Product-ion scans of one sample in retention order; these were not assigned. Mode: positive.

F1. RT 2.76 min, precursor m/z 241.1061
85.023 19
94.066 19
95.053 25
99.042 19
123.079 23
125.060 22
126.106 28
143.104 23
144.091 19
147.078 21
168.080 21
183.064 31
183.103 20
193.112 19
195.033 21
195.133 20
197.084 23
199.084 21
200.088 23
203.035 20
207.096 25
207.138 36
221.101 20
225.110 20
225.147 22
225.163 23
231.087 30
241.105 100

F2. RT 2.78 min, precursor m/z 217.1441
90.022 18
95.084 26
97.103 20
101.067 19
113.098 16
115.036 19
122.036 24
123.079 20
125.095 19
127.078 17
129.049 20
136.027 23
146.062 18
157.083 17
159.025 16
160.984 16
175.066 16
183.109 18
191.104 20
193.084 18
195.035 30
196.084 35
197.073 18
199.104 28
199.128 28
205.085 34
207.065 17
217.144 100

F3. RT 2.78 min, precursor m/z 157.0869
82.989 25
83.085 57
84.091 28
85.102 21
93.069 24
97.988 20
107.994 23
111.080 27
112.084 21
117.986 16
118.835 30
125.000 21
125.092 19
129.090 27
130.980 16
135.052 38
139.074 100
139.993 21
141.180 19
143.001 20
146.033 35
146.059 58
147.134 6
148.053 23
149.008 22
150.011 16
155.072 28
157.084 68

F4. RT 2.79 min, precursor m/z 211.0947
93.927 13
99.048 12
101.060 22
105.035 25
113.055 14
129.058 16
133.104 19
139.071 13
147.117 23
149.064 20
150.048 25
152.899 14
153.093 17
163.076 20
165.058 16
165.082 20
175.113 24
177.092 10
178.065 23
180.070 31
181.060 20
185.026 20
185.140 20
193.090 18
193.125 44
194.128 15
201.027 26
211.095 100

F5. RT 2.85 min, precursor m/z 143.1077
83.084 6
84.088 9
84.962 11
97.069 11
97.104 32
98.102 10
103.029 9
107.085 22
107.107 10
115.967 9
125.071 10
125.096 100
126.102 13
126.932 5
140.058 11
143.106 81

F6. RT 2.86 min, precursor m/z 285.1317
90.061 9
95.086 11
99.044 8
109.025 8
111.056 9
137.102 7
140.063 8
143.082 14
144.078 7
152.065 10
156.082 8
181.052 8
184.077 8
190.120 11
203.058 11
204.074 9
209.109 7
215.035 8
217.074 9
236.090 7
243.232 7
247.130 8
249.111 8
263.131 8
266.090 15
267.172 14
269.180 7
285.129 100

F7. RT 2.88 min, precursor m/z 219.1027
125.096 11
129.071 18
137.062 13
141.068 13
143.068 17
144.003 13
159.072 18
161.057 13
171.084 15
174.063 13
174.918 13
176.086 17
177.057 17
180.043 17
188.076 12
189.089 43
190.101 13
194.062 13
200.062 16
202.148 13
217.098 17
219.104 100

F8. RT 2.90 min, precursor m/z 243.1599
97.101 28
99.048 25
107.090 27
113.060 32
119.091 24
123.085 26
125.096 24
133.978 23
140.115 25
143.108 38
153.093 23
165.092 46
179.107 25
183.097 48
199.062 22
207.106 35
207.131 26
211.027 23
213.052 30
215.111 23
223.105 36
225.113 24
225.153 41
226.154 26
231.126 24
232.080 25
233.100 26
243.162 100

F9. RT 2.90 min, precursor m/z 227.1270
85.065 44
95.091 56
99.052 52
113.100 75
116.967 41
119.082 50
125.089 73
127.077 82
127.109 48
145.936 53
151.111 47
163.968 98
164.076 47
170.078 46
180.069 44
183.103 43
184.136 47
184.990 48
186.124 58
186.955 83
191.112 43
191.145 43
192.148 46
209.085 54
209.157 75
214.088 44
217.109 53
227.124 100

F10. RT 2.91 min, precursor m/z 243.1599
79.054 23
97.064 20
99.042 36
101.069 26
107.084 47
123.081 29
123.112 21
125.097 34
129.060 20
135.084 20
136.118 27
137.095 22
140.080 20
143.108 100
144.117 19
153.073 26
165.092 22
178.958 22
181.084 29
186.091 19
201.088 23
207.108 61
209.014 20
209.123 20
219.079 28
225.111 30
225.149 34
226.178 27

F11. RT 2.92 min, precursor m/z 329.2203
86.096 11
137.057 19
151.081 33
155.108 47
161.062 12
165.075 13
167.084 13
169.119 13
178.075 12
183.146 12
190.123 12
192.073 14
201.015 14
209.113 12
227.107 22
237.099 15
255.101 15
269.202 15
270.104 12
275.205 22
286.083 12
290.072 13
293.217 12
299.159 13
302.099 14
311.131 25
327.208 21
329.218 100

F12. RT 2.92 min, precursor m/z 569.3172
192.073 20
211.099 16
213.087 15
219.098 21
230.041 17
234.070 18
249.107 20
251.121 30
265.152 16
267.154 20
271.116 21
275.109 16
278.101 15
279.171 16
297.237 18
307.155 26
308.147 29
311.142 24
323.146 23
325.168 17
327.068 15
331.053 16
364.047 19
365.137 30
413.124 18
440.183 18
528.957 17
569.311 100

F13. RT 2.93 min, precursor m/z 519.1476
137.062 19
164.048 23
181.060 22
197.081 25
219.098 45
221.009 21
241.126 19
253.151 25
261.133 21
267.156 29
275.096 23
291.122 23
291.216 19
293.131 19
307.149 29
323.178 24
358.196 22
358.411 23
366.207 26
371.140 20
376.102 19
403.121 20
433.158 19
447.672 20
498.491 28
507.479 24
515.161 19
519.145 100

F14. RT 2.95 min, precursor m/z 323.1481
95.045 30
126.048 42
130.057 32
132.994 30
140.047 31
149.098 32
159.080 31
181.053 100
183.063 45
199.065 87
207.953 30
211.111 37
230.008 30
233.069 46
239.842 36
241.154 33
265.135 36
270.056 31
274.100 30
275.109 30
280.159 30
288.069 37
289.043 37
300.013 30
303.110 47
306.135 34
314.193 45
321.134 30

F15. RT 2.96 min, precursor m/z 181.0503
77.037 5
89.058 4
97.060 3
97.966 4
110.036 4
111.046 4
113.961 3
120.079 3
124.068 5
125.060 4
125.094 3
133.059 5
138.031 13
142.071 5
151.068 5
151.161 2
152.938 2
153.052 17
154.055 3
154.092 4
159.962 5
160.081 6
162.069 4
163.126 5
163.147 4
165.094 4
171.061 5
181.050 100

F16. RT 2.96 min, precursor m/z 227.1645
85.067 20
99.046 36
99.091 13
105.031 14
109.064 15
109.101 65
119.084 14
121.099 14
123.082 20
127.111 88
135.080 13
143.156 14
149.134 18
151.112 34
167.141 22
169.122 29
173.132 27
182.038 14
186.953 20
191.145 30
192.141 13
194.042 13
207.145 14
209.152 100
209.212 15
210.153 18
211.134 16
227.168 56

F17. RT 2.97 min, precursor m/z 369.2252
91.054 21
145.096 26
169.095 22
173.137 20
197.095 20
197.115 18
200.012 18
205.992 20
209.158 20
211.070 20
219.135 18
223.136 20
237.116 19
241.052 22
243.080 21
265.139 19
267.169 23
287.082 19
302.151 21
323.171 19
345.127 21
347.074 25
347.100 25
348.154 19
351.215 28
367.128 37
367.211 99
369.225 100

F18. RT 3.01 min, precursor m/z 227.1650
83.026 10
99.044 22
99.076 18
100.049 10
107.086 15
109.102 39
119.090 9
123.082 14
125.095 25
126.103 12
127.111 92
128.111 15
129.092 9
133.103 20
135.083 10
140.997 9
149.128 12
151.073 9
151.113 14
162.102 10
167.141 15
169.122 15
178.054 9
191.144 22
209.155 100
210.158 10
216.105 9
227.167 72

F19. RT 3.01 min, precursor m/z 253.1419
98.102 6
99.042 6
99.056 5
111.079 5
118.001 5
125.100 7
131.094 6
137.132 5
138.059 6
145.094 5
153.093 6
166.995 5
176.084 5
179.110 5
184.071 5
191.109 5
207.101 11
208.100 5
211.064 5
211.145 5
224.100 6
226.913 7
229.073 6
235.094 5
235.133 5
241.027 6
245.107 5
253.143 100

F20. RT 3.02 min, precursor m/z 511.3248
181.052 14
199.065 4
265.136 5
267.158 100
268.159 22
343.111 5
509.242 6
509.296 5

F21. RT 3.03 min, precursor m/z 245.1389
95.092 33
97.099 25
125.100 100
146.057 38
149.098 29
160.051 33
171.102 40
173.094 28
174.140 40
178.996 38
182.068 31
183.068 34
188.106 32
189.114 29
191.140 32
192.145 24
194.009 31
204.925 27
205.130 34
209.132 35
211.169 34
214.088 48
214.132 28
216.210 25
223.071 33
223.091 44
226.143 34
233.048 27

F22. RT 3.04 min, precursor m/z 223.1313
107.087 18
121.025 19
123.039 10
123.083 13
133.061 3
135.114 22
137.067 11
143.082 12
147.081 18
157.983 22
163.076 16
165.095 16
172.061 20
174.837 8
180.950 16
182.966 21
182.996 16
187.040 13
189.095 20
193.076 18
195.108 12
204.114 14
205.056 20
205.125 13
207.059 15
207.133 17
213.035 17
223.129 100

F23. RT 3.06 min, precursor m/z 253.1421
93.072 6
103.041 7
109.062 7
111.073 8
120.042 6
120.090 6
129.051 6
133.098 6
134.108 7
135.080 8
166.135 7
168.072 9
171.081 9
176.076 8
184.020 6
185.974 7
189.131 8
191.142 8
195.061 7
201.055 7
202.987 7
209.119 14
210.129 11
222.076 9
226.101 7
229.097 7
235.126 8
253.140 100

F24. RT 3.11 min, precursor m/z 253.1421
95.086 6
100.973 8
101.057 5
123.048 6
123.081 7
152.955 8
159.085 6
163.086 6
163.157 5
195.072 7
195.100 7
195.136 6
197.020 6
201.091 5
209.077 5
209.103 5
213.916 6
217.156 6
221.066 6
221.098 6
229.091 8
234.119 6
235.136 6
236.142 7
236.996 5
237.147 6
251.076 6
253.141 100

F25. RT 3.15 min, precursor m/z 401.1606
96.098 41
191.082 33
192.040 33
199.006 32
214.065 33
217.084 100
244.133 36
247.098 33
262.147 40
271.098 32
282.081 38
284.054 37
287.188 35
306.111 35
318.657 32
319.098 65
323.128 44
326.679 32
327.154 32
336.095 33
350.114 36
356.121 37
367.209 38
368.130 36
383.150 69
384.731 38
395.230 33
395.708 32

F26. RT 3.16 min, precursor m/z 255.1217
86.107 22
111.077 19
112.033 21
121.032 22
126.962 17
129.053 25
131.060 21
141.023 21
153.054 17
164.081 19
169.082 18
171.076 20
175.071 24
193.079 22
193.128 14
194.034 18
194.123 25
195.055 17
197.048 18
197.112 14
213.099 20
214.193 21
219.205 24
230.089 29
236.128 17
237.146 16
237.223 21
255.120 100

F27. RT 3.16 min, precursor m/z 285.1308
99.040 39
100.048 52
107.049 31
138.041 41
139.038 32
139.080 41
141.092 34
159.015 34
171.058 35
172.038 29
179.067 33
183.068 37
202.106 31
205.082 36
205.162 34
213.058 39
224.121 36
225.162 36
235.027 35
238.156 41
251.154 29
257.125 30
264.111 29
267.165 31
269.152 39
283.095 29
283.149 38
285.129 100

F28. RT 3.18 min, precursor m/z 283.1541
99.043 78
123.081 39
125.063 41
125.092 37
127.116 40
135.077 42
139.109 35
143.063 40
145.104 39
153.056 44
165.089 100
166.102 49
170.104 41
175.116 36
175.145 36
183.104 68
190.093 46
194.078 37
201.052 39
205.113 46
207.059 41
220.070 40
221.054 36
221.149 45
235.959 36
252.117 44
262.089 39
265.175 39

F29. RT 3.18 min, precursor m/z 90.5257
78.861 39
79.017 79
80.503 25
88.022 100
88.525 50
90.525 35

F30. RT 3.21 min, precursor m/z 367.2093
113.066 9
119.084 8
137.097 9
164.069 9
177.145 8
183.101 8
185.994 8
193.167 10
195.122 10
211.094 12
221.978 8
222.064 8
251.047 8
253.123 8
265.149 11
267.108 8
272.103 8
273.125 8
292.161 9
300.182 9
309.167 8
331.143 9
333.199 8
334.688 10
349.206 20
351.229 8
365.195 22
367.209 100

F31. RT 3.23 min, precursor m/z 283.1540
82.064 22
97.109 25
99.045 28
107.051 21
108.050 20
121.101 20
125.067 23
133.063 21
139.106 23
149.093 21
163.150 20
164.112 20
173.073 25
176.076 20
177.065 23
183.101 38
184.780 27
191.106 22
201.131 20
205.153 21
206.101 28
210.132 26
225.024 36
243.033 22
248.136 21
253.110 24
281.143 22
283.155 100

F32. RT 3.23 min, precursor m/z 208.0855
83.085 53
97.099 49
119.089 50
121.067 56
125.096 64
133.107 65
147.047 58
147.117 47
149.033 52
153.025 51
153.052 49
153.095 50
163.106 56
163.150 50
165.123 59
167.042 62
171.102 53
177.061 99
177.086 63
181.053 49
181.086 48
183.036 59
188.999 47
189.113 100
190.116 57
191.038 47
191.071 95
191.148 58

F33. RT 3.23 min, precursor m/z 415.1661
89.064 16
99.080 25
101.089 16
137.062 16
145.048 16
167.067 27
177.115 18
178.113 17
180.073 16
188.103 16
203.083 16
209.043 17
211.096 25
225.106 28
227.058 35
227.127 23
232.126 23
243.089 17
245.068 40
263.080 41
292.137 17
298.165 18
324.102 20
377.219 20
397.248 27
413.210 52
413.250 29
415.163 100

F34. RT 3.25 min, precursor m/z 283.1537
95.090 18
101.058 18
107.049 16
115.055 16
121.102 15
133.072 21
148.082 19
156.964 20
161.100 15
165.133 17
173.091 16
174.984 21
176.086 21
182.089 19
183.098 28
194.084 17
207.102 23
209.183 21
213.082 16
217.127 20
224.097 16
227.055 17
243.219 18
261.082 19
265.144 29
267.273 18
271.142 18
283.151 100

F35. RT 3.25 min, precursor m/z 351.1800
97.064 16
107.084 16
123.050 19
147.119 16
165.049 18
181.103 17
189.046 17
189.095 18
197.039 17
209.132 17
223.096 16
223.139 19
249.105 18
267.100 17
268.100 40
283.092 19
289.828 16
305.130 32
309.169 20
310.163 17
333.164 16
333.207 19
335.193 16
335.219 32
341.697 19
349.098 19
349.188 16
351.177 100

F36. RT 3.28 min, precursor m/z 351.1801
107.049 13
121.038 10
128.081 10
149.127 11
151.073 11
165.052 10
186.070 12
191.106 10
194.084 11
207.070 10
221.122 11
225.090 13
233.070 12
233.091 11
241.154 12
247.074 13
249.118 13
253.158 11
263.128 10
322.663 14
329.119 13
333.135 10
335.220 13
349.159 16
349.176 11
349.201 16
349.238 11
351.179 100

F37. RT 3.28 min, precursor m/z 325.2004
99.044 12
167.150 14
181.047 25
182.057 12
183.095 12
193.070 12
193.090 12
219.020 13
223.139 13
235.128 13
245.076 11
254.191 13
267.118 11
284.060 13
285.282 17
287.084 12
289.144 17
291.188 13
291.194 12
293.060 13
306.146 12
307.195 14
307.219 13
309.105 12
310.086 13
323.152 14
323.183 18
325.198 100

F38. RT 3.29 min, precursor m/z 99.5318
78.907 97
88.022 100

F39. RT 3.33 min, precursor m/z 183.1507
85.065 9
97.968 11
119.089 8
123.043 8
124.079 9
125.054 4
128.079 9
141.959 10
143.957 8
148.070 8
152.065 7
153.019 6
156.139 80
156.946 3
157.141 10
159.967 12
161.967 6
161.993 10
164.985 9
165.087 9
177.007 8
183.149 100

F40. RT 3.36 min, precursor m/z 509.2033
109.027 12
134.103 12
166.089 14
167.075 14
171.032 12
181.017 14
181.050 100
182.051 26
183.098 12
199.058 21
207.067 12
257.106 12
293.089 12
295.167 12
297.171 38
301.141 16
325.089 13
343.101 16
357.067 14
384.123 14
401.158 14
409.106 13
465.133 14
465.228 13
473.151 14
477.294 15
489.282 13
507.260 21

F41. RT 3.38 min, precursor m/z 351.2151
133.063 5
133.102 5
151.095 6
153.095 6
158.045 5
159.065 5
161.092 5
177.015 5
192.093 7
220.081 5
237.085 6
240.153 5
247.096 6
251.120 5
262.189 6
264.110 5
267.086 7
277.103 5
281.073 5
289.198 6
293.131 5
293.213 5
294.156 6
332.162 5
333.201 7
341.111 5
349.198 7
351.214 100

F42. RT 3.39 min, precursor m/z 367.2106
95.086 7
99.080 6
125.094 5
163.081 6
175.870 6
177.062 6
181.044 6
183.106 6
193.089 10
224.103 6
228.062 6
247.049 6
251.124 42
252.126 6
253.139 7
253.760 5
259.120 6
268.971 6
285.168 10
309.109 6
309.163 6
331.129 6
349.124 6
351.150 6
353.159 6
365.132 5
365.194 26
367.210 100

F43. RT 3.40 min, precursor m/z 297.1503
95.088 20
97.066 17
131.048 17
135.080 53
136.085 17
157.067 18
166.135 16
172.082 17
181.100 16
199.074 21
200.077 16
202.077 17
207.096 16
209.109 16
211.077 28
212.086 17
215.961 18
237.127 18
255.093 19
257.241 27
257.275 17
277.169 16
279.133 46
279.174 21
280.146 18
288.089 18
295.152 20
297.149 100

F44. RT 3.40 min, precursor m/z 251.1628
93.065 35
95.053 33
121.102 39
127.080 28
135.077 27
143.101 27
145.103 38
153.093 37
156.991 32
165.113 47
167.106 33
169.119 26
173.000 43
189.098 37
196.035 35
204.085 31
211.064 31
211.102 30
215.143 36
217.120 37
218.058 34
233.118 48
235.186 23
244.086 39
248.785 22
249.149 44
249.174 40
251.163 100

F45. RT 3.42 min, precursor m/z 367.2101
83.085 8
102.066 6
121.106 7
124.056 7
133.098 6
149.096 7
159.075 7
169.051 7
181.124 7
187.073 7
192.109 7
195.098 7
195.144 7
244.083 7
251.122 23
252.130 15
257.125 6
293.134 6
307.155 6
309.169 15
321.137 7
324.256 7
325.144 8
331.186 10
333.128 7
365.157 9
365.196 16
367.208 100

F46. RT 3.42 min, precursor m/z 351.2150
124.083 6
147.045 5
151.125 4
174.104 4
179.107 4
209.117 4
218.064 5
220.105 5
242.110 4
269.150 4
270.216 5
272.126 4
273.162 5
281.150 5
284.114 4
293.176 5
305.168 5
329.072 5
330.189 5
333.204 6
334.205 4
335.103 4
338.998 4
341.105 5
349.117 5
349.160 7
349.200 7
351.212 100

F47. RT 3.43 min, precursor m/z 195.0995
93.067 27
111.048 30
111.081 40
113.055 26
134.098 29
135.033 31
136.071 23
151.112 34
151.129 35
152.102 30
153.032 11
162.053 27
173.065 31
177.017 18
177.094 26
185.083 25
195.101 100

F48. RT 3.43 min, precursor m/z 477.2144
107.047 65
163.071 52
191.085 46
208.103 48
209.063 43
211.073 67
213.157 47
233.098 43
234.098 55
237.113 76
243.114 46
247.090 43
249.071 43
249.145 50
251.134 55
267.094 46
267.122 43
267.156 52
269.127 53
279.143 100
289.165 43
298.150 66
313.083 55
317.199 47
323.171 45
327.053 49
385.110 74
474.928 45

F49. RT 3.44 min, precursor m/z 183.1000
79.020 8
97.969 6
101.057 7
110.075 9
119.041 7
123.120 6
124.996 13
129.033 9
131.980 7
137.132 7
137.949 6
139.080 8
141.960 14
151.051 9
151.076 6
155.075 8
156.138 7
160.056 17
161.059 6
161.097 7
161.975 8
163.066 8
165.089 9
171.091 8
172.051 11
172.072 7
181.068 6
183.100 100

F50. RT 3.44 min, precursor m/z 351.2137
127.074 7
148.043 8
150.057 7
152.075 7
162.066 12
162.104 8
180.081 7
217.970 7
235.094 20
239.143 10
249.071 7
251.131 10
259.085 8
281.103 8
282.158 8
293.124 10
293.169 14
295.070 8
298.784 8
304.088 7
306.090 7
315.168 7
315.208 8
333.199 11
334.199 11
349.168 14
349.205 11
351.213 100

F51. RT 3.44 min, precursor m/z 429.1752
115.038 7
123.087 9
150.099 6
175.079 7
177.015 9
180.110 7
191.082 7
193.081 14
200.243 8
205.127 8
209.134 6
213.069 11
217.106 15
221.080 9
234.093 10
255.160 7
262.154 7
271.126 7
285.128 8
295.152 6
345.145 8
348.678 7
395.241 7
401.174 7
426.894 7
427.099 8
427.267 7
429.173 100

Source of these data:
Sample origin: Homo sapiens
Mass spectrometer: maXis
Material: phone surface swab
Method: maXis Impact, ESI positive
Extract: ethanol-water (1:1)
Time: 4 months after first collection (Time2)
Data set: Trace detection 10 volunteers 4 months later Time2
